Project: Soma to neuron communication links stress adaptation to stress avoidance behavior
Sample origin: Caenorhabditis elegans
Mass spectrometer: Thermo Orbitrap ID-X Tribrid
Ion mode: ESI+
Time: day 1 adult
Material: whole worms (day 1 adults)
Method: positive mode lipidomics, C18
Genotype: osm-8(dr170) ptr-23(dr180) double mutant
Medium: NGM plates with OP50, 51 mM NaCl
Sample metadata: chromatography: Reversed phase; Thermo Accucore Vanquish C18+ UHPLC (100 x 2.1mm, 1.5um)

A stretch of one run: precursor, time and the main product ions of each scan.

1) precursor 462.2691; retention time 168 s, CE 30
88.1118|100%
97.0651|58%
102.1274|63%
323.0617|46%

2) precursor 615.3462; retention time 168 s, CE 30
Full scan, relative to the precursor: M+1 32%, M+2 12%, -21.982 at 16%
89.0598|100%
133.0859|68%
432.3670|30%
479.1222|30%
569.2698|29%

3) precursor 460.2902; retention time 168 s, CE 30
62.9516|18%
63.0699|22%
72.9499|20%
102.0920|19%
111.9395|20%
119.0853|100%
186.9035|20%
195.1325|17%
243.2637|18%
439.5101|18%

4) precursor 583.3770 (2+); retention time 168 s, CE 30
123.1165|27%
128.1066|5%
166.1591|6%
202.1067|20%
216.1228|41%
284.1844|12%
285.1825|8%
298.2009|12%
302.1954|3%
324.2163|3%
325.7212|5%
334.7280|18%
335.2298|6%
375.7677|23%
376.2682|8%
384.7388|4%
385.2693|7%
391.7403|4%
432.7839|8%
433.2846|6%
476.3171|48%
476.8170|17%
485.2853|14%
486.2897|4%
499.3007|5%
567.3661|7%
583.3774|100%
585.3712|9%
699.4044|6%
768.4528|8%
769.4647|4%
868.5540|13%
869.5569|7%
911.5910|4%
982.5808|25%
983.5887|11%

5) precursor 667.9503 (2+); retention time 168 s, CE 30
166.1591|4%
184.0730|21%
184.1692|17%
202.1081|9%
284.1860|5%
285.1813|5%
302.1965|5%
325.7231|2%
334.7271|5%
367.2626|2%
375.7667|9%
376.2669|2%
385.2690|10%
386.2747|2%
467.3454|2%
476.3156|11%
476.8181|6%
485.2860|4%
517.3554|22%
517.8596|9%
567.3622|4%
568.3600|2%
576.3658|3%
576.8694|2%
585.3773|3%
617.9073|6%
618.4078|7%
667.9508|100%
750.5291|2%
768.4662|5%
850.5390|2%
868.5505|11%
869.5576|4%
1051.6522|3%
1151.7286|19%
1152.7316|12%

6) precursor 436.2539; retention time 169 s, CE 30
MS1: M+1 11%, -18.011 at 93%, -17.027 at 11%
74.9104|47%
115.0104|49%
177.0027|62%
184.0726|100%

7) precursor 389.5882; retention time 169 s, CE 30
59.0604|91%
63.0643|49%
88.1118|49%
102.0912|81%
113.0595|62%
123.1165|96%
169.0862|61%
202.1081|100%

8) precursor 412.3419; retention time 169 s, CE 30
85.0283|100%
88.1123|72%
193.1588|44%
412.3439|99%

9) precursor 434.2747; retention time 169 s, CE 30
70.9551|39%
88.1120|100%
99.0443|45%
115.0759|38%
123.0801|31%

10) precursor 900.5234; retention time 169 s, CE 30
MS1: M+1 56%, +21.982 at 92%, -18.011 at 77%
94.4082|1%
125.0006|2%
184.0732|100%
187.5815|1%
900.5142|3%

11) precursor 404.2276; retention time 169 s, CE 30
59.0603|87%
88.1118|92%
97.0650|100%
99.0433|82%
125.0122|71%

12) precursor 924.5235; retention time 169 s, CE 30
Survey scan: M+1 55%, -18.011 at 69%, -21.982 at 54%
116.0136|1%
120.8410|1%
125.0002|2%
179.8707|1%
184.0731|100%
185.0773|3%
200.1055|1%
233.8761|1%
348.0005|1%
581.1132|2%
715.5658|2%
865.4412|2%

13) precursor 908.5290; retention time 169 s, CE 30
100.9585|2%
104.1075|2%
109.0304|1%
123.1164|2%
124.9996|2%
166.1596|7%
173.1684|2%
184.0731|100%
209.0599|4%
210.2216|2%
216.1242|5%
252.9454|2%
282.1015|2%
298.2023|3%
328.2491|3%
493.4000|2%
547.3565|2%
581.3793|9%
725.4336|2%
776.5731|2%

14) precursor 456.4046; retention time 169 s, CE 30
85.0079|57%
102.1279|64%
155.1182|60%
456.4039|100%

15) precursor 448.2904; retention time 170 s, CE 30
54.9594|33%
88.1119|100%
97.0647|31%
99.0439|35%
145.0913|34%
147.9710|36%
169.0849|29%

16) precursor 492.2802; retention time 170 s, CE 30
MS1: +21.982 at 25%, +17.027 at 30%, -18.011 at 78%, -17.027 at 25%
136.8788|98%
192.2250|99%
213.0590|100%
388.8467|96%
396.3107|94%
445.9889|95%

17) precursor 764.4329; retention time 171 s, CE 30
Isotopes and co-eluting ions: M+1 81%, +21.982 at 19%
86.0964|5%
184.0733|100%
185.0765|2%
263.8013|2%
674.4022|10%

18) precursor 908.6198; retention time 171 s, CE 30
104.1067|3%
124.9998|2%
166.1590|4%
184.0731|100%
185.0752|3%
210.2230|3%
216.1239|4%
298.2023|5%
388.9941|1%
446.7097|1%
493.4062|3%
581.3769|5%
725.4620|5%
776.5778|2%
863.6797|2%
908.6217|35%

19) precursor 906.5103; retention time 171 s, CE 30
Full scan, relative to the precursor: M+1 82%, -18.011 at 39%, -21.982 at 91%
104.1072|3%
125.0002|3%
184.0424|2%
184.0732|100%
185.0770|4%
534.0018|1%
723.4456|4%
821.4243|2%
906.5154|2%

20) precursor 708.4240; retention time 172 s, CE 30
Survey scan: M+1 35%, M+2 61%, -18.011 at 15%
86.0964|2%
104.1075|1%
138.0788|1%
184.0732|100%
185.0769|2%
271.1971|2%

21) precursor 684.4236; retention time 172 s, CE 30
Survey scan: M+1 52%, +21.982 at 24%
86.0964|4%
184.0732|100%
185.0767|2%
192.0797|2%
214.9819|2%
391.2500|1%
544.3369|1%
625.3101|2%

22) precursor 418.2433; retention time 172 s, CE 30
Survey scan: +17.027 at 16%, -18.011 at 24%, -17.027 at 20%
62.9953|52%
88.1122|100%
102.1270|70%
123.0806|61%
237.1896|57%

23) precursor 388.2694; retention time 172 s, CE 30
61.6781|32%
88.1120|100%
184.0731|37%
283.6367|35%
352.6379|35%

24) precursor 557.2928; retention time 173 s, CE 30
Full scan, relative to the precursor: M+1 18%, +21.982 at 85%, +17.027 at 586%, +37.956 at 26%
85.1016|1%
119.0853|100%
120.0893|2%
133.0646|4%
133.0856|2%
171.0477|1%
275.1441|1%
452.0758|1%
501.5042|1%

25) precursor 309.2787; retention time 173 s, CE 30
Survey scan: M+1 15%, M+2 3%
69.0699|41%
85.0647|33%
95.0854|53%
109.1006|65%
123.0797|31%
123.1167|100%
135.1170|38%
137.1329|71%
149.1328|47%
151.1483|43%
155.1435|48%
167.1427|62%
179.1784|31%
197.1896|50%
309.2808|81%

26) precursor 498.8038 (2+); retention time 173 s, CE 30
123.1167|33%
124.1203|6%
159.0657|8%
176.0911|6%
184.0743|10%
184.1333|5%
196.1210|5%
202.1070|15%
216.1225|100%
217.1276|10%
242.1413|6%
284.1856|10%
284.6835|28%
285.1858|14%
291.1950|13%
391.7434|54%
392.2456|21%
485.2884|10%
498.8052|29%
699.4060|23%
700.4114|8%

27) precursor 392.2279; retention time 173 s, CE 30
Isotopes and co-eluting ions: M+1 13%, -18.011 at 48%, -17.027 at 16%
74.0965|49%
88.1118|100%
97.0646|85%
115.0753|55%
123.0802|44%
149.0228|80%
153.9262|40%
180.0624|41%
184.0717|47%
189.8146|42%
250.1145|42%
257.0662|50%
271.9066|46%
355.9268|48%

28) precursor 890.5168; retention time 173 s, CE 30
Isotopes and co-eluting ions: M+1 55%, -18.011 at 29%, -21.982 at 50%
104.1071|1%
125.0004|3%
184.0731|100%
185.0772|2%
707.4419|3%
831.4382|1%
890.5280|2%

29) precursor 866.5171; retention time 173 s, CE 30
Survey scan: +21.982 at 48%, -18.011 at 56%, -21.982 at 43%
104.1068|3%
125.0001|2%
184.0731|100%
185.0762|3%
202.0171|1%
344.2067|1%
683.4382|2%
820.4683|1%
856.4525|1%
866.5171|4%

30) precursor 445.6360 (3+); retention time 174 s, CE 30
202.1086|26%
299.7519|21%
334.7286|62%
335.2308|31%
335.7339|21%
445.6334|100%
576.3604|28%
585.3779|63%
980.3552|25%

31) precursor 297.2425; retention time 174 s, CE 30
109.1014|39%
123.0805|46%
123.1170|55%
135.1161|44%
137.1319|43%
297.2389|100%

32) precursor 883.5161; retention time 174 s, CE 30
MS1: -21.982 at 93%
124.9996|2%
126.0836|2%
184.0731|100%
185.0772|2%
387.3036|2%
599.9124|2%

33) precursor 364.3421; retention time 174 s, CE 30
89.0595|59%
97.0648|56%
99.0438|100%
115.0750|56%
162.2069|40%

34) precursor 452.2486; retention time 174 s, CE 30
84.9372|53%
85.1010|52%
89.0597|100%
112.1421|56%
133.0859|92%
245.7505|50%
280.1885|48%
366.9279|54%
379.2786|46%

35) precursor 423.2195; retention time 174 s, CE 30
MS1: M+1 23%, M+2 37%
50.9324|84%
66.0512|84%
81.1114|100%
109.1006|97%
123.1164|88%
295.8337|82%
367.2248|83%

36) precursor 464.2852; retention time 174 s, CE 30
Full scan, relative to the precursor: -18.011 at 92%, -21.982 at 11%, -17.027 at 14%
55.4975|95%
73.0920|72%
73.6432|80%
76.8001|82%
85.5668|85%
88.1118|88%
97.0648|100%
99.4866|75%

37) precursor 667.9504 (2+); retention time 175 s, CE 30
166.1590|5%
184.0730|13%
184.1695|32%
202.1074|8%
245.1500|4%
284.1848|4%
285.1820|5%
302.1967|4%
325.7232|3%
334.7267|3%
366.7615|3%
367.2622|3%
375.7671|8%
376.2680|4%
385.2701|11%
426.2777|2%
467.3148|5%
467.8182|2%
476.3170|10%
476.8174|6%
485.2917|3%
517.3558|33%
517.4461|3%
517.8563|19%
567.3624|6%
568.3649|2%
598.3959|2%
609.3091|3%
617.9062|17%
618.4080|9%
667.9509|100%
768.4559|3%
868.5552|16%
869.5546|6%
1151.7360|15%
1152.7390|7%

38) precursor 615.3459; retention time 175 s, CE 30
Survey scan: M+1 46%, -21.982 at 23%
85.1009|22%
89.0594|100%
112.5930|16%
132.5481|19%
133.0854|89%
237.3675|17%

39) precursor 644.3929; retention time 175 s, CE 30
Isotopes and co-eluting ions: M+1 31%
86.0964|2%
87.0912|1%
88.1119|14%
104.1069|1%
138.1279|4%
153.1514|2%
184.0731|100%
199.2459|1%
216.1234|4%
256.1578|1%
314.1972|2%
371.2313|1%
380.0672|1%
416.2290|2%
553.3497|1%
568.3725|3%
581.3765|1%

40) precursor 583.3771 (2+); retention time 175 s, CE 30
123.1166|17%
166.1589|6%
184.1334|3%
184.1692|21%
202.1074|14%
216.1228|71%
217.1259|4%
284.1857|8%
284.6835|7%
285.1825|8%
298.2006|7%
302.1978|4%
325.7222|11%
326.2244|5%
334.7275|15%
375.7676|16%
376.2664|6%
385.2679|5%
391.7430|6%
426.2721|6%
432.7821|24%
433.2837|10%
476.3175|19%
476.8180|11%
485.2876|12%
513.3154|4%
533.3310|12%
533.8353|6%
567.3660|5%
583.3768|100%
585.3759|7%
699.4067|7%
768.4698|5%
868.5499|21%
869.5472|10%
982.5838|5%
